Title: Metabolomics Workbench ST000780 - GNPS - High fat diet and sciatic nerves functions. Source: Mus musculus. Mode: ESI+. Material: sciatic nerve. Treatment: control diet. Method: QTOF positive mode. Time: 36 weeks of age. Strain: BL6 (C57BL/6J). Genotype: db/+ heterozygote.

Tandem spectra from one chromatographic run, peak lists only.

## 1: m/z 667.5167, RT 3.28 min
strong (>30%): 323.2266 667.5142
medium (5-30%): 309.2104 383.2472 607.4976
weak (<5%): 195.0438 322.1989 323.1617 327.2193 327.2364 341.2363 353.2401 415.2700 625.5005 632.4859

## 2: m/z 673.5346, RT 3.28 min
strong (>30%): 329.2424 673.5328
medium (5-30%): 367.2792 613.4985
weak (<5%): 195.0335 328.1923 328.2060 389.2613 560.0667

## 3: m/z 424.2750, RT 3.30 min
strong (>30%): 323.2264
medium (5-30%): 149.0244 239.1436 341.2384 383.2444 407.3173 424.2725
weak (<5%): 89.0592 152.0606 195.0343 237.1425 266.1581 342.1997 364.2525 371.2977 383.2177 389.2476 406.3684 407.3413 407.3833

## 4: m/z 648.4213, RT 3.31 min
strong (>30%): 648.4207
medium (5-30%): 259.1526 310.1382 323.2262 339.2843 390.2801 507.4003 607.4940
weak (<5%): 116.9699 125.0957 135.1147 147.1203 153.0888 157.1212 171.1011 184.0792 185.1198 193.1205 195.0363 212.1640 217.0208 225.1423 225.1530 278.1281 304.2569 307.0926 323.2541 339.1207 339.3026 382.1630 421.3885 454.3891 507.3735 575.1969 595.1342 630.4059

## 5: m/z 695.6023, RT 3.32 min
strong (>30%): 351.3074
medium (5-30%): 217.0171 350.3007 411.0450 580.5335
weak (<5%): 59.0629 310.3119 329.2421 334.3076 351.1950 367.2802 368.2915 597.4432 598.4890 635.4995

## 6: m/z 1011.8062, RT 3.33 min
strong (>30%): 667.5145 1011.8094
medium (5-30%): 309.2083 727.5400 951.7930
weak (<5%): 323.2280 383.2493 401.2553 443.2736 635.4818 635.5012 653.4961 653.5375 667.5640 668.5087 668.5527 685.5146 727.2575 951.7565 951.8491

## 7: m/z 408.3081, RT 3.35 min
strong (>30%): 221.1752 250.1785 408.3081
medium (5-30%): 81.0198 94.0273 164.1051 178.1201 192.1371 206.1509 220.1687 222.1842 266.1727 362.3052
weak (<5%): 95.0350 108.0441 122.0585 136.0739 137.0826 149.0244 150.0895 151.0988 165.1109 179.1292 195.1210 236.1617 248.1607 249.1691 249.2027 278.2121 294.1699 334.3107 367.2985 391.2874 391.3496

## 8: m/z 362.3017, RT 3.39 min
strong (>30%): 327.2890 345.2988
medium (5-30%): 95.0870 253.2533 271.2632 362.2989
weak (<5%): 57.0724 71.0878 83.0871 85.1021 98.9748 99.1187 109.1030 111.1166 123.1177 137.1347 195.0391 235.2402

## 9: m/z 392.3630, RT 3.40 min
strong (>30%): 59.0626 149.0220
medium (5-30%): 113.0604 150.0269 168.0363 204.1878 234.1995 271.9373 392.3689
weak (<5%): 121.0256 250.1949 286.8902 351.2947 375.1922 375.2059

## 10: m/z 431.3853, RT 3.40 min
strong (>30%): 195.0359 237.0820 431.3871
medium (5-30%): 116.9676 161.0353 225.0081 228.1962 413.3279
weak (<5%): 57.0704 59.0640 69.0337 81.0679 83.0518 134.9761 147.1158 159.0142 173.1353 175.1494 179.0486 214.1800 225.0006 227.1635 243.0132 244.1824 244.2033 244.2483 279.1230 297.1227 312.2974 371.0484 375.1096 413.1572 414.2696 414.3457

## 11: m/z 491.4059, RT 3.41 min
strong (>30%): 59.0624 474.3624 491.4056
medium (5-30%): 100.1249 195.0407 372.2522 409.3007 435.2186 474.3106
weak (<5%): 100.1136 126.0220 210.1831 431.2475

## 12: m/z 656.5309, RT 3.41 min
strong (>30%): 639.3069 639.4249 656.5300
medium (5-30%): 219.1736 527.1792 527.3031 583.2394 583.3626 639.5079
weak (<5%): 89.0632 133.0871 147.1168 221.1342 313.3096 338.0373 353.2046 365.1866 394.0898 395.1010 415.2512 451.1527 455.3373 524.3799 583.2613 603.3959

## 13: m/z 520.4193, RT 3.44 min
strong (>30%): 88.0756 503.3024 520.4203
medium (5-30%): 133.0872 174.1273
weak (<5%): 86.1005 89.0576 100.1130 100.1196 177.1076 195.0349 235.9895 237.0841 264.2666 421.2205

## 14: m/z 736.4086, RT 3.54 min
strong (>30%): 736.4089
medium (5-30%): 100.1124
weak (<5%): 83.0928 184.0726 316.9204 341.3115 342.2954 343.3091 359.3155 360.3104 360.3295 378.2981 557.4258 557.4524 700.2972 719.4232

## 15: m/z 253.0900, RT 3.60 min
strong (>30%): 59.0629 116.9682 195.0360
medium (5-30%): 134.9784 253.0897
weak (<5%): 88.9390 114.9518 152.9889 236.1704

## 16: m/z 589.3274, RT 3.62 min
strong (>30%): 589.3276
medium (5-30%): 59.0623 201.0420 395.0750
weak (<5%): 100.1103 101.1174 395.3004 529.2992

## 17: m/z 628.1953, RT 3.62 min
strong (>30%): 355.0689 371.0966 628.1935
medium (5-30%): 207.0311 223.0679 241.0791 266.9968 281.0505 297.0832 341.0132 341.0260 415.2686 429.0880 445.1224 504.2207 587.2357 593.1470 611.1553
weak (<5%): 73.0466 285.0133 369.9199 445.1393 474.2094

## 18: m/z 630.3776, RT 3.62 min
strong (>30%): 531.2708 630.3818
medium (5-30%): 100.1130 119.0846 133.0636 343.0164 355.0694 357.0746 373.0988 397.1994 411.1768
weak (<5%): 73.0434 83.0895 207.0282 217.1284 223.0575 223.0730 243.0992 263.1276 266.9875 268.9952 281.0524 282.0499 283.0540 299.0796 307.1166 356.0662 356.0898 357.4107 371.0976 372.1019 431.0914 445.1259 447.1091 570.2228 613.1589

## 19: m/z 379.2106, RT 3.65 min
strong (>30%): 149.0242 344.3130 362.3246
medium (5-30%): 71.0871 71.0953 95.0840 101.0609 121.0245 214.9492 217.0172 251.2567 261.1486 268.2738 269.2736 270.2853 279.0897 280.0941 318.9817 342.2975 342.3320 343.3041 344.3451
weak (<5%): 55.0594 57.0709 83.0917 96.0889 100.1133 195.0287 196.9403 201.0375 280.0819

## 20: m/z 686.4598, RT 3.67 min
strong (>30%): 445.1872 686.4557
medium (5-30%): 279.1232 335.1843 501.2504 557.3074
weak (<5%): 149.0626 173.0854 219.1765 310.3110 311.3161 311.3346 342.2968 343.0244 415.1657 431.0816 557.3399

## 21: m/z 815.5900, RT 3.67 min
strong (>30%): 457.2831 755.5701 815.5904
medium (5-30%): 323.2258 397.2616 415.2723 663.5211 681.5281
weak (<5%): 341.2331 475.2915 489.3167

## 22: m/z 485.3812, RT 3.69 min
strong (>30%): 485.3822
weak (<5%): 341.2996

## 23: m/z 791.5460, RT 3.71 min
strong (>30%): 755.5676 791.5452
medium (5-30%): 323.2253 397.2622 415.2722 433.2375 606.5506 663.5202 681.5281
weak (<5%): 341.2378 379.2531 489.3133 605.5503 607.4982

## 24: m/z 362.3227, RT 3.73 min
strong (>30%): 344.3127
medium (5-30%): 268.2722 327.2455 342.3122 345.3019 362.3214
weak (<5%): 55.0565 57.0407 57.0727 58.0744 83.0855 85.0686 95.0864 96.0898 109.1002 111.1162 164.0777 250.2621 270.2808 289.1051 344.2694

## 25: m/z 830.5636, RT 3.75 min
strong (>30%): 472.2600 770.5405 830.5598
medium (5-30%): 338.1997 341.3043 359.3176 412.2362 454.2504 678.4943 696.5061 697.4944 752.5331
weak (<5%): 205.9998 267.2689 285.2847 356.2040 376.3401 394.2213 430.2515 470.7895 471.2854 472.3938 495.2353 622.4826 678.5231 697.5204 734.5293 752.5648

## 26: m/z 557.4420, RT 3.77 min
strong (>30%): 378.2891 557.4431
medium (5-30%): 223.0482 245.1593 323.2255 415.2726
weak (<5%): 112.0292 131.0016 341.2379 341.3054 378.7947 397.2657

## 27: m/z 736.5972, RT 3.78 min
strong (>30%): 342.3082 359.3155 360.3188 361.3216 377.3456 378.2896 557.4426
medium (5-30%): 245.1593 267.2687 268.2715 323.2253 341.3047 343.3106 376.3413 378.3478 415.2733 557.9454 736.5970
weak (<5%): 223.0496 269.2752 285.2783 286.2823 341.2343 377.0830 378.7924 397.2611

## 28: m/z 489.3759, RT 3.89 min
strong (>30%): 195.0361 294.9948 489.3746
medium (5-30%): 100.1144 116.9712 133.0877 134.9798 181.9521 217.0184 237.0852 267.2661 295.1190 295.1428 295.1598 295.1895 323.2233 327.2160 338.1976 341.2997 355.2942 392.3570 397.3248 398.2738 412.2404 429.0191 429.2400 429.2560 429.2787 431.1866 448.2090 448.2282 454.3510 471.3190 472.2547 472.3322 480.8080

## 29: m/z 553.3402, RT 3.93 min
strong (>30%): 195.0355
medium (5-30%): 116.9677 217.0176 359.3706 553.3431
weak (<5%): 134.9779 152.9897 218.0213 323.2246 358.3687 359.3132 371.0558 397.2611 433.2409 457.2809 493.2660 493.3400

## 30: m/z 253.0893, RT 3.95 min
strong (>30%): 59.0629 116.9684 195.0364
medium (5-30%): 134.9789 253.0901
weak (<5%): 88.9375 114.9527 152.9871

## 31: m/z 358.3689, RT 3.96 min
strong (>30%): 358.3674
medium (5-30%): 341.0937
weak (<5%): 88.0766 152.0614 229.0408 256.9659 314.3472 340.3541

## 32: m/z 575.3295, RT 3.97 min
strong (>30%): 217.0181 575.3318
medium (5-30%): 381.3004 457.2857 502.2169 513.1807
weak (<5%): 195.0360 216.8834 323.2049 323.2288 358.3137 381.2686 413.2728 455.2171 465.1609 483.1648 515.1650 515.1854 515.2817 516.3195 539.1938 540.3923 558.3057

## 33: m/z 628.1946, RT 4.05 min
strong (>30%): 355.0712 371.1019 628.1938
medium (5-30%): 207.0324 223.0637 266.9993 281.0518 297.0834 341.0176 429.0880 445.1203 593.1508 611.1678 611.2910
weak (<5%): 73.0473 147.0656 149.0457 171.0814 195.0360 221.0807 237.0856 241.0746 265.0183 285.0116 299.0590 324.9891 389.1132 415.2533 474.2145 504.2236 517.2558 568.3005 577.1295 593.1758 611.4652

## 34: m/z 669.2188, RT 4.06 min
strong (>30%): 669.2197
medium (5-30%): 59.0628
weak (<5%): 195.0326 279.0954 378.8254 427.0223 471.2705 471.2843 486.9026 521.2975 546.9956 548.9580 548.9927 607.1106 609.1937 609.2215 609.3783 651.2526

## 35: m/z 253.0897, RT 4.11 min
strong (>30%): 59.0627 116.9683 195.0359
medium (5-30%): 134.9788 253.0912
weak (<5%): 88.9370 114.9518 152.9868 152.9949

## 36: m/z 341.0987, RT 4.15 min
strong (>30%): 341.0971
medium (5-30%): 57.0730 152.0605 229.0407 247.0610 251.0598 324.3288
weak (<5%): 55.0580 59.0630 71.0865 98.9768 165.0736 166.0746 265.0458 289.2906

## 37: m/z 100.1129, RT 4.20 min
strong (>30%): 55.0569 83.0870 100.1131
weak (<5%): 53.0409 55.0850

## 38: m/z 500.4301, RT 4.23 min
strong (>30%): 100.1125 374.9635 465.2984 500.4258
medium (5-30%): 83.0830 323.2195
weak (<5%): 55.0529 196.9715

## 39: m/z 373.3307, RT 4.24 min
strong (>30%): 355.3196 355.3362 356.1129 373.3358
medium (5-30%): 57.0726 59.0649 71.0901 88.9524 195.0434 271.9359 284.2613 311.3074 330.9398 355.2200
weak (<5%): 85.1016 95.0879

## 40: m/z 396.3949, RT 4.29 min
strong (>30%): 59.0627 149.0234 379.2081 396.3929
medium (5-30%): 71.0903 249.0781 261.1482 309.0370 336.3257 379.3026
weak (<5%): 55.0566 57.0732 100.1122 101.0589 101.0654 113.1312 119.0725 121.0302 196.1241 216.9593 232.9868 247.2426 256.2571 267.0883 319.2993 333.2740 338.3392
